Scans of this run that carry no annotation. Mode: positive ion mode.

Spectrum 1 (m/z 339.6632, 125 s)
110.071 <38>
180.077 <46>
190.062 <50>
193.069 <19>
207.086 <17>
217.068 <24>
235.082 <100>
294.119 <30>
304.104 <30>
322.113 <38>

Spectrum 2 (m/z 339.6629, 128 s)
84.045 <16>
130.050 <19>
180.078 <28>
190.061 <19>
193.073 <30>
235.082 <100>
236.084 <17>
294.123 <15>
304.102 <22>
322.110 <35>

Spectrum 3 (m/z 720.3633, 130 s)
235.115 <17>
251.148 <17>
253.130 <25>
331.161 <15>
392.163 <16>
428.213 <100>
577.301 <21>
605.302 <60>
606.308 <18>
720.370 <73>

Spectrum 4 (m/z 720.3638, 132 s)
110.071 <20>
235.118 <18>
253.130 <22>
267.112 <14>
331.158 <13>
428.212 <100>
577.305 <18>
605.303 <34>
606.305 <19>
720.363 <79>

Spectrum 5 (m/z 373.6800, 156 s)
98.059 <28>
110.073 <66>
120.081 <30>
129.103 <100>
136.077 <31>
152.146 <30>
169.135 <44>
181.059 <28>
244.129 <30>
279.134 <28>

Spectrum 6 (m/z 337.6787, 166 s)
84.044 <8>
130.050 <62>
136.075 <50>
143.117 <57>
147.076 <68>
227.102 <31>
233.128 <61>
244.129 <100>
245.132 <8>
261.122 <15>

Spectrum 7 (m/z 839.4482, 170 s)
215.139 <100>
227.101 <15>
229.153 <37>
244.128 <18>
272.161 <30>
314.169 <15>
344.182 <68>
345.182 <17>
385.244 <80>
585.324 <17>

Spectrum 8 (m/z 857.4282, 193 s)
284.124 <66>
369.213 <20>
397.207 <55>
398.211 <10>
496.276 <27>
497.282 <10>
611.305 <17>
643.328 <100>
644.330 <36>
857.430 <24>

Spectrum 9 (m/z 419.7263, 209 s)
127.087 <22>
155.082 <100>
183.149 <71>
213.088 <33>
217.133 <75>
230.113 <82>
240.170 <22>
245.128 <34>
252.133 <35>
337.223 <43>

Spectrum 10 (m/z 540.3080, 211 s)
141.102 <13>
155.118 <24>
183.112 <14>
183.149 <15>
200.139 <70>
215.139 <100>
216.142 <11>
308.196 <15>
409.243 <12>
537.299 <12>

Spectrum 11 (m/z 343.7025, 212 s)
112.087 <47>
127.087 <27>
155.082 <40>
157.108 <21>
169.107 <100>
186.135 <55>
197.103 <47>
214.129 <95>
217.132 <30>
229.154 <34>

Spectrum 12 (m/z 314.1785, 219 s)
120.082 <34>
127.088 <13>
143.115 <7>
155.081 <19>
217.134 <100>
218.137 <25>
245.129 <47>
246.131 <14>
252.130 <7>
302.149 <9>

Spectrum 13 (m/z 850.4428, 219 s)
201.138 <52>
229.134 <32>
230.112 <59>
244.129 <32>
257.128 <98>
326.206 <36>
360.189 <31>
411.203 <31>
621.337 <61>
850.443 <100>

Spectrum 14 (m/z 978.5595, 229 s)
226.119 <11>
229.155 <19>
326.207 <100>
327.209 <22>
340.160 <12>
453.242 <27>
636.336 <12>
653.358 <41>
654.356 <21>
978.558 <21>

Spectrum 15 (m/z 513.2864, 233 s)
120.080 <38>
171.149 <33>
195.112 <23>
209.093 <17>
217.133 <37>
245.115 <100>
342.179 <38>
427.269 <18>
455.264 <29>
472.293 <23>

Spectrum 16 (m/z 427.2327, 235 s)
130.065 <100>
131.069 <11>
155.060 <10>
169.075 <28>
183.149 <10>
225.138 <15>
282.159 <11>
298.175 <53>
299.178 <11>
314.148 <28>

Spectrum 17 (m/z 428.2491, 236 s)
130.065 <100>
169.076 <50>
197.128 <22>
199.107 <24>
225.138 <23>
282.159 <21>
298.175 <69>
299.179 <20>
314.149 <37>
397.244 <23>

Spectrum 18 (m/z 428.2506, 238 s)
130.065 <77>
169.076 <33>
169.133 <35>
171.112 <39>
197.129 <49>
199.107 <50>
263.138 <39>
298.175 <100>
314.148 <30>
397.243 <43>

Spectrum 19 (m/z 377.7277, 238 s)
169.134 <82>
170.138 <11>
195.113 <8>
197.127 <100>
198.131 <15>
263.139 <21>
266.189 <7>
296.195 <56>
297.196 <11>
367.265 <7>

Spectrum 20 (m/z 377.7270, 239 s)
126.055 <10>
169.133 <97>
170.135 <13>
184.139 <8>
195.114 <9>
197.128 <100>
199.144 <8>
263.138 <20>
296.195 <51>
297.198 <17>

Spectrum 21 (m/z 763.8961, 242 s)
147.076 <14>
183.148 <8>
227.102 <7>
229.154 <8>
244.129 <100>
245.131 <17>
326.207 <9>
337.220 <14>
365.214 <14>
656.321 <9>

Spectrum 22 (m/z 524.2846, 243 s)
155.060 <26>
169.076 <64>
181.097 <62>
215.138 <100>
225.138 <63>
266.127 <33>
282.158 <66>
310.154 <79>
395.228 <53>
411.201 <47>

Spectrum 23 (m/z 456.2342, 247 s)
110.071 <15>
120.081 <16>
136.075 <100>
137.079 <22>
217.132 <27>
229.154 <37>
235.144 <21>
292.125 <22>
405.213 <14>
439.192 <26>

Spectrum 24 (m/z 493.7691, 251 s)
116.070 <100>
136.075 <91>
155.081 <61>
183.147 <39>
217.131 <57>
218.135 <33>
235.143 <28>
245.127 <24>
252.137 <34>
337.220 <52>

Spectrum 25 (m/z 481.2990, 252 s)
110.070 <50>
116.071 <75>
156.102 <48>
169.134 <100>
183.150 <85>
197.128 <98>
211.145 <57>
263.137 <69>
296.197 <63>
360.191 <72>

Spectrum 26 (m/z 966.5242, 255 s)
263.138 <13>
326.205 <7>
360.191 <100>
361.193 <22>
362.200 <5>
409.208 <19>
480.280 <7>
508.277 <26>
509.277 <6>
607.339 <11>

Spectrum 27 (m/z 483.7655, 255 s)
120.081 <35>
129.100 <26>
140.069 <27>
169.133 <75>
197.128 <78>
229.154 <37>
263.139 <100>
296.197 <59>
360.186 <52>
395.262 <41>

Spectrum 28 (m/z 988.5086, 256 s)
263.135 <7>
337.223 <8>
360.191 <8>
365.215 <11>
366.224 <7>
480.277 <11>
482.298 <18>
726.421 <8>
986.531 <12>
988.507 <100>

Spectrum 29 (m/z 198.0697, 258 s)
98.062 <15>
130.065 <10>
154.066 <43>
156.063 <9>
169.079 <17>
170.080 <19>
173.027 <11>
181.075 <100>
182.084 <62>
186.035 <11>

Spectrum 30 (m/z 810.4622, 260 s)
169.135 <5>
197.128 <10>
200.139 <14>
229.157 <7>
263.138 <52>
264.143 <10>
360.190 <100>
361.193 <26>
362.198 <7>
638.351 <13>

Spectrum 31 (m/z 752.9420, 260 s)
183.149 <8>
195.111 <6>
197.126 <11>
211.145 <8>
229.153 <13>
263.138 <60>
264.143 <6>
360.189 <100>
361.194 <23>
638.350 <10>

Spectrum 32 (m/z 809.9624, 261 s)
126.053 <7>
167.119 <6>
195.114 <8>
200.138 <8>
229.157 <7>
263.139 <61>
264.140 <9>
360.190 <100>
361.192 <23>
638.347 <8>

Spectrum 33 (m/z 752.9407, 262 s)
197.130 <8>
211.140 <11>
263.138 <48>
264.140 <14>
308.198 <10>
360.191 <100>
361.193 <28>
620.356 <10>
733.426 <9>
751.428 <14>

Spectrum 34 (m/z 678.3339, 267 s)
116.071 <16>
183.149 <54>
211.143 <72>
229.156 <30>
258.061 <16>
325.140 <100>
326.143 <14>
326.206 <23>
353.135 <53>
354.141 <16>

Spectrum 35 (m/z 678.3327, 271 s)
183.148 <61>
211.144 <59>
229.153 <17>
258.062 <24>
325.139 <100>
326.143 <21>
326.204 <25>
353.134 <57>
354.135 <14>
450.184 <11>

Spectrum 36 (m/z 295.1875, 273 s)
84.081 <16>
86.096 <10>
121.104 <11>
129.103 <10>
147.054 <13>
164.045 <16>
179.147 <11>
195.076 <11>
231.126 <16>
295.187 <100>

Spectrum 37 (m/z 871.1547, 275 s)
199.108 <31>
227.102 <31>
229.153 <34>
344.179 <100>
453.239 <36>
537.302 <35>
545.789 <35>
546.288 <31>
583.321 <47>
653.360 <57>

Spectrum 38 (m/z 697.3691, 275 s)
200.101 <14>
211.121 <22>
215.137 <19>
229.154 <28>
263.137 <47>
310.188 <20>
326.208 <22>
338.180 <28>
360.189 <100>
361.191 <20>

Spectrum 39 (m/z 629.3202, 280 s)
183.147 <46>
211.143 <38>
229.153 <46>
230.110 <54>
273.133 <100>
274.137 <60>
275.149 <40>
301.128 <68>
360.193 <48>
398.178 <66>

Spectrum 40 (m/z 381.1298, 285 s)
95.059 <10>
110.076 <10>
120.082 <11>
142.896 <11>
177.001 <11>
197.107 <19>
238.131 <14>
249.075 <11>
337.163 <13>
381.129 <100>

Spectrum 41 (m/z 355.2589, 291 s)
160.060 <19>
163.120 <19>
164.126 <9>
182.086 <7>
197.111 <100>
198.112 <13>
199.109 <8>
211.125 <8>
267.118 <9>
308.199 <10>

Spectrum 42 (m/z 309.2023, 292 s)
122.085 <5>
144.081 <4>
149.107 <59>
163.123 <10>
164.131 <100>
165.139 <8>
197.110 <14>
252.150 <4>
266.164 <9>
294.158 <29>

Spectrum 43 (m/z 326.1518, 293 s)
130.053 <13>
148.092 <6>
163.123 <25>
182.087 <11>
197.110 <100>
198.112 <11>
251.109 <7>
266.127 <13>
291.160 <7>
308.173 <7>

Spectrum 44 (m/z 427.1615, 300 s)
133.066 <19>
167.060 <23>
185.069 <85>
195.056 <28>
213.064 <55>
238.094 <23>
264.076 <38>
266.127 <100>
282.088 <61>
310.079 <30>

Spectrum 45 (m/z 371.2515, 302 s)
133.061 <16>
160.061 <30>
177.140 <30>
211.127 <100>
212.129 <30>
225.072 <15>
236.072 <13>
253.163 <17>
307.158 <13>
308.982 <15>

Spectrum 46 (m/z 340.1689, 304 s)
130.048 <8>
135.096 <7>
162.116 <7>
169.078 <24>
177.139 <32>
178.141 <13>
181.074 <9>
185.074 <8>
211.126 <100>
212.126 <17>

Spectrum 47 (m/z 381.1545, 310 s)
105.034 <100>
106.037 <15>
110.067 <9>
146.035 <14>
185.070 <11>
186.098 <13>
202.113 <13>
231.124 <22>
314.207 <11>
381.154 <38>

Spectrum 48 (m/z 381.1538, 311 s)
105.033 <100>
106.038 <13>
146.034 <15>
185.067 <9>
186.105 <8>
205.000 <9>
231.123 <29>
268.103 <11>
298.189 <17>
381.157 <21>

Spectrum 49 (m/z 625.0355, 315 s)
393.971 <5>
455.985 <5>
475.991 <4>
477.987 <6>
540.003 <16>
541.007 <4>
558.013 <6>
622.028 <100>
623.030 <38>

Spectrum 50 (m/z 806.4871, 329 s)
112.005 <11>
120.085 <10>
129.105 <10>
189.137 <10>
334.251 <13>
487.102 <12>
575.298 <10>
602.310 <22>
622.026 <12>
806.488 <100>

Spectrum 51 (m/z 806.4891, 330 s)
112.115 <12>
127.089 <16>
159.096 <16>
346.252 <10>
546.338 <14>
571.828 <10>
602.306 <18>
622.027 <13>
635.385 <11>
806.492 <100>

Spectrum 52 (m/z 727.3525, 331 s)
183.148 <49>
184.150 <17>
211.144 <40>
212.148 <14>
229.157 <22>
281.149 <15>
326.206 <21>
374.159 <100>
375.165 <22>
402.153 <49>

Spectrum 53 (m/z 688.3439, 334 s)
116.072 <32>
183.148 <80>
211.143 <90>
268.070 <35>
326.205 <33>
335.149 <100>
336.153 <26>
363.143 <89>
364.145 <19>
460.195 <27>

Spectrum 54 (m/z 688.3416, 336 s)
183.149 <81>
211.143 <100>
229.150 <21>
268.071 <40>
326.206 <33>
335.149 <90>
336.150 <22>
363.143 <62>
364.145 <19>
602.012 <22>

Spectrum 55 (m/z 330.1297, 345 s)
151.113 <42>
164.115 <64>
178.132 <91>
192.147 <68>
206.164 <100>
207.172 <71>
208.109 <94>
236.141 <60>
251.160 <86>
330.128 <54>

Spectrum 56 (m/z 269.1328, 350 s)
163.122 <23>
164.132 <27>
168.069 <34>
177.138 <19>
181.080 <80>
182.086 <51>
192.162 <34>
196.098 <22>
197.110 <100>
269.131 <39>

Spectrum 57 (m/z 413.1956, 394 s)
149.107 <21>
163.123 <30>
164.130 <69>
165.139 <100>
231.073 <17>
249.064 <96>
250.072 <36>
284.094 <15>
395.186 <89>
396.189 <24>

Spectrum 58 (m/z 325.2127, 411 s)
103.057 <11>
107.084 <9>
115.999 <8>
159.917 <11>
172.085 <8>
204.045 <8>
237.155 <10>
245.866 <9>
258.105 <10>
325.210 <100>

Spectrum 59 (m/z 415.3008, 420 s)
54.057 <10>
92.059 <10>
101.071 <17>
133.079 <13>
140.997 <10>
172.072 <9>
209.234 <10>
395.172 <9>
397.288 <9>
415.301 <100>

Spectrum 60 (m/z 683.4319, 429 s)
162.905 <11>
233.086 <11>
301.135 <13>
306.929 <11>
337.184 <14>
421.171 <11>
432.059 <11>
455.290 <11>
569.080 <20>
683.432 <100>

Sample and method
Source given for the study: environmental samples
Instrument: maXis
Preparation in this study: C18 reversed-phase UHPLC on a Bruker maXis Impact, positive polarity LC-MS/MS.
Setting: cave
Material: bacterial isolate
Dataset: Cave Bacteria Metabolic Profiling
